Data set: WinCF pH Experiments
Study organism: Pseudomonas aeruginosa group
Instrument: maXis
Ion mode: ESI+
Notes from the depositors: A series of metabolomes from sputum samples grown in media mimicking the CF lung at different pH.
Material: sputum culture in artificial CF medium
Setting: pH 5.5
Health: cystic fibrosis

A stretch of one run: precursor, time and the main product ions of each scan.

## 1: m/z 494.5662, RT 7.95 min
strong (>30%): 494.5658
medium (5-30%): 492.8017 491.3309 451.2950 413.3239 373.2708 338.0506 329.2495 325.8964 282.1630 272.1593 270.3184 268.1505 215.1380 212.1425 206.1346 184.0726 174.0640 166.0339 144.0992 130.0854 125.0031

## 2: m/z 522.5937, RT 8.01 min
strong (>30%): 522.5925
medium (5-30%): 399.2901 360.3309 337.2176 337.1336 334.2746 327.2018 321.2300 316.1061 309.1996 296.2275 282.2810 277.1764 270.2854 231.1189 225.1323 179.1755 137.1340 134.0164 133.0859 89.0604 85.1035

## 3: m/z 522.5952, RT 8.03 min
strong (>30%): 522.5956
medium (5-30%): 433.2536 427.4073 390.2267 383.1556 354.2633 322.2505 308.3058 270.3190 270.2774 233.1574 223.1061 209.1394 184.0727 165.0776 158.9648 155.0296 144.0824 132.0996 121.0631 118.0874 111.0833

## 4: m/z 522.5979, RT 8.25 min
strong (>30%): 522.5974
medium (5-30%): 474.7721 457.3118 446.3305 383.3466 375.2863 369.3642 295.1992 277.1802 270.2757 260.8736 256.2740 243.0986 233.1515 228.1672 195.1796 188.1186 184.0743 183.1731 149.0227 121.0632 98.9832

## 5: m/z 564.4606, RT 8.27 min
strong (>30%): 564.4611 270.2762
medium (5-30%): 526.2386 519.3530 489.3528 393.2680 323.2143 298.1160 291.2403 286.3109 286.1102 282.2842 271.2831 270.3177 265.1382 264.2725 225.1505 212.0789 189.1669 168.1720 129.1011 116.0827

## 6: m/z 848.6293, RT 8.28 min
strong (>30%): 184.0742
medium (5-30%): 848.6256 846.7155 846.5194 760.6076 741.5681 687.6584 684.6581 667.6430 666.6326 592.5521 581.2595 575.5084 540.3361 522.6005 435.3460 408.2902 187.0868 186.0783 185.0745 144.0695 98.1071

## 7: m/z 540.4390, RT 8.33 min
strong (>30%): 327.1953 271.2796 270.2773 264.2693 177.1120 133.0855 89.0590
medium (5-30%): 520.5267 328.2115 286.3027 260.0296 240.1445 230.1349 198.0866 197.0783 184.0726 169.0877 167.1527 135.1441 133.1048 128.0821 59.0070

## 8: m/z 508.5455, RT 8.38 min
strong (>30%): 508.5465
medium (5-30%): 284.2937 271.3274 256.2654 243.1018 219.1701
weak (<5%): 506.5275 493.3629 452.3688 451.3307 339.1521 327.2260 286.3122 260.1742 256.1850 247.1663 168.0923 135.1212 121.1048 88.0724 63.9151 48.0524

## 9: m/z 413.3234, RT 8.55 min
strong (>30%): 413.3237
medium (5-30%): 406.3479 395.3915 365.3520 342.1160 335.2918 313.2994 292.2962 231.2158 229.8938 213.1803 213.0903 184.1676 184.0686 169.1633 161.1299 149.1051 140.0805 118.0852 111.1126 111.0447 109.1060

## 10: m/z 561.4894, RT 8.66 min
strong (>30%): 508.3995 504.2527 477.3918 271.2458 270.2784 264.2367 258.2831 245.2233 221.1896 179.1827 165.1651 165.1254 153.1261 137.1341 111.1161 107.0892 97.1026 97.0645 96.0877 95.0835 81.0671 80.0216

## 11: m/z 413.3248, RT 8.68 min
strong (>30%): 413.3250
medium (5-30%): 394.4086 377.3687 353.2693 347.3463 345.2120 264.2671 253.1525 237.2213 229.1804 185.1317 184.1653 167.0965 166.1343 145.0985 132.0997 126.0099 119.0866 118.0851 109.0998 96.0838 95.0868

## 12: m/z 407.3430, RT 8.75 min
strong (>30%): 407.3432
medium (5-30%): 405.2886 398.8896 391.3782 331.2256 323.1751 315.3027 264.2692 245.2199 225.0551 193.1188 184.0739 183.0897 149.0421 149.0233 139.1083 124.9951 123.0817 119.0831 107.0849 105.0724 86.0949
